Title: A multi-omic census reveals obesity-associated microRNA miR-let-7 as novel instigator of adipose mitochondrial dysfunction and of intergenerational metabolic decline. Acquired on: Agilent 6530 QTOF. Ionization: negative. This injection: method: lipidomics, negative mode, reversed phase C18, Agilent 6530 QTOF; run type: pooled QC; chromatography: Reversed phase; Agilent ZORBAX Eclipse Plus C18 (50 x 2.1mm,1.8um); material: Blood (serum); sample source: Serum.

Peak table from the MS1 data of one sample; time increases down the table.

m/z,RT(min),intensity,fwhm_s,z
364.972,10.18,8.3e2,1,-
546.018,10.18,1.3e3,24,-
485.007,10.18,1.4e3,24,-
305.213,10.19,1.5e3,1,-
1175.776,10.19,1.1e3,120,-
223.140,10.20,1.6e3,11,-
485.010,10.20,1.3e3,2,-
309.174,10.20,1.1e3,13,-
181.069,10.20,8.7e2,4,-
283.032,10.21,1.6e3,7,-
159.078,10.21,1.0e3,2,-
454.117,10.21,1.0e3,6,-
482.148,10.21,8.5e2,10,-
253.036,10.21,9.0e2,2,-
335.034,10.21,1.4e3,21,-
446.205,10.21,1.0e3,3,-
100.999,10.21,1.0e3,2,-
277.185,10.22,1.2e3,4,-
203.028,10.22,1.2e3,5,-
202.032,10.22,9.9e2,6,-
365.029,10.23,1.1e3,3,-
340.121,10.23,8.8e2,2,-
794.758,10.23,8.7e2,7,-
605.007,10.23,8.5e2,6,-
283.030,10.24,1.7e3,3,-
422.128,10.24,1.5e3,2,-
155.002,10.24,1.3e3,3,-
695.006,10.24,1.1e3,32,-
100.998,10.24,1.1e3,1,-
101.019,10.24,8.6e2,2,-
446.200,10.25,1.1e3,3,-
409.309,10.25,9.4e2,16,-
225.022,10.25,9.1e2,5,-
520.967,10.25,8.4e2,4,-
389.031,10.25,8.2e2,9,-
375.178,10.25,9.0e2,8,-
956.978,10.26,1.1e3,64,-
983.007,10.26,8.3e2,6,-
449.001,10.27,1.3e3,15,-
400.146,10.27,1.2e3,16,-
223.141,10.27,1.6e3,2,-
364.977,10.27,9.7e2,12,-
879.050,10.27,8.8e2,2,-
203.025,10.28,9.7e2,2,-
649.008,10.28,9.6e2,3,-
731.014,10.28,9.1e2,37,-
248.962,10.29,1.7e3,19,-
440.998,10.29,1.0e3,13,-
523.009,10.29,9.2e2,8,-
146.972,10.29,8.6e2,8,-
159.076,10.30,1.1e3,3,-
113.101,10.30,8.7e2,14,-
447.026,10.30,1.1e3,4,-
956.977,10.30,1.1e3,7,-
403.004,10.31,1.6e3,22,-
710.024,10.31,9.4e2,52,-
217.123,10.31,1.4e3,10,-
482.152,10.31,9.6e2,9,-
276.993,10.32,1.5e3,7,-
485.007,10.32,1.4e3,19,-
197.048,10.32,1.2e3,7,-
649.014,10.33,9.2e2,24,-
751.007,10.33,1.0e3,30,-
113.989,10.33,1.1e3,18,-
716.035,10.34,8.6e2,2,-
611.309,10.34,1.1e3,15,-
365.028,10.35,1.3e3,5,-
253.032,10.35,1.0e3,7,-
478.988,10.35,8.8e2,17,-
305.212,10.35,1.5e3,3,-
523.001,10.35,8.8e2,4,-
465.012,10.35,8.2e2,6,-
223.141,10.36,1.8e3,7,-
155.001,10.36,1.4e3,5,-
305.161,10.36,1.3e3,2,-
409.310,10.36,1.2e3,19,-
197.050,10.37,1.5e3,7,-
1176.779,10.37,9.9e2,41,-
297.084,10.37,1.1e3,25,-
155.028,10.37,1.0e3,4,-
546.015,10.37,1.1e3,2,-
520.964,10.38,8.9e2,6,-
219.007,10.38,9.1e2,13,-
751.011,10.38,9.1e2,2,-
277.183,10.39,1.2e3,14,-
447.025,10.39,1.1e3,2,-
220.996,10.39,1.0e3,4,-
983.003,10.39,8.5e2,10,-
520.969,10.39,9.4e2,14,-
423.133,10.39,9.2e2,8,-
225.022,10.40,1.0e3,5,-
602.975,10.40,9.5e2,40,-
446.977,10.40,8.5e2,3,-
59.098,10.41,1.2e3,4,-
283.030,10.41,1.9e3,18,-
309.175,10.41,1.1e3,10,-
446.202,10.41,1.1e3,31,-
376.101,10.41,1.1e3,26,-
155.005,10.42,1.4e3,2,-
203.028,10.42,9.3e2,13,-
307.031,10.42,8.7e2,2,-
341.108,10.42,1.1e3,8,-
113.100,10.42,9.3e2,3,-
489.284,10.42,8.2e2,3,-
539.002,10.42,1.4e3,2,-
833.010,10.44,8.6e2,45,-
374.994,10.44,1.7e3,44,-
454.114,10.44,8.6e2,2,-
276.991,10.45,1.6e3,2,-
806.991,10.45,8.4e2,12,-
690.994,10.45,9.7e2,31,-
867.007,10.45,8.3e2,16,1
305.165,10.45,1.4e3,1,-
504.999,10.45,1.1e3,15,-
376.105,10.45,8.6e2,8,-
197.051,10.46,1.2e3,3,-
403.004,10.46,1.5e3,4,-
376.100,10.46,1.0e3,13,-
253.031,10.47,1.1e3,5,-
383.174,10.47,9.3e2,10,-
287.994,10.47,1.1e3,3,-
389.294,10.47,9.1e2,2,-
341.114,10.47,8.6e2,4,-
179.059,10.47,1.0e3,6,-
89.024,10.47,1.0e3,1,-
421.158,10.47,9.7e2,11,-
505.000,10.48,1.2e3,17,-
202.030,10.48,8.4e2,10,-
531.007,10.48,8.3e2,2,-
119.155,10.48,1.2e3,5,-
282.249,10.48,8.7e2,3,-
581.027,10.49,8.7e2,2,-
605.008,10.49,8.3e2,4,-
365.030,10.49,1.2e3,4,-
220.998,10.49,8.7e2,2,-
305.216,10.49,1.7e3,20,-
531.000,10.49,1.2e3,17,-
217.122,10.49,1.2e3,1,-
100.999,10.49,1.1e3,4,-
482.150,10.50,9.6e2,57,-
134.047,10.50,8.7e2,16,-
757.021,10.50,8.5e2,11,-
358.997,10.50,1.4e3,11,-
669.005,10.50,1.2e3,31,-
340.126,10.50,9.3e2,20,-
321.002,10.51,1.4e3,9,-
309.171,10.51,9.5e2,3,-
499.037,10.51,8.6e2,8,-
225.024,10.51,1.0e3,2,-
113.071,10.52,1.4e3,4,-
253.035,10.52,8.8e2,2,-
613.004,10.52,1.3e3,15,-
447.030,10.52,1.2e3,6,-
473.397,10.52,8.6e2,4,-
155.001,10.52,1.6e3,8,-
520.974,10.52,8.6e2,2,-
467.305,10.52,8.5e2,6,-
223.179,10.53,1.0e3,2,-
335.033,10.53,1.3e3,29,-
121.031,10.53,1.3e3,16,-
309.176,10.54,1.1e3,2,-
217.163,10.54,8.2e2,3,-
365.026,10.54,1.3e3,3,1
649.010,10.54,1.1e3,18,-
276.992,10.54,1.5e3,17,-
285.184,10.54,1.1e3,2,-
956.986,10.55,9.3e2,2,-
240.976,10.55,8.6e2,2,-
309.172,10.55,1.1e3,6,-
417.040,10.56,1.1e3,2,-
523.008,10.56,8.3e2,3,-
287.994,10.56,1.4e3,2,-
691.000,10.56,9.4e2,3,-
805.994,10.56,8.3e2,2,-
305.164,10.57,1.5e3,7,-
449.001,10.57,1.2e3,10,-
240.098,10.57,9.8e2,5,-
611.316,10.57,8.5e2,2,-
447.025,10.57,1.1e3,2,-
160.976,10.57,1.3e3,34,-
217.122,10.58,1.2e3,3,-
101.002,10.58,1.3e3,5,-
358.999,10.58,1.0e3,2,-
253.031,10.58,9.9e2,8,-
365.031,10.58,9.6e2,2,-
305.212,10.59,1.6e3,3,-
59.098,10.59,1.5e3,6,-
523.000,10.59,9.5e2,4,-
401.137,10.59,8.4e2,4,-
248.961,10.59,1.9e3,12,-
1647.983,10.59,1.2e3,2,1
219.005,10.59,9.6e2,5,-
805.986,10.59,1.7e3,7,1
478.985,10.59,1.1e3,2,-
1079.982,10.59,9.9e2,6,-
684.979,10.59,9.3e2,35,-
983.008,10.60,1.3e3,7,-
389.030,10.60,9.5e2,4,-
473.400,10.60,9.3e2,10,-
101.019,10.60,9.0e2,4,-
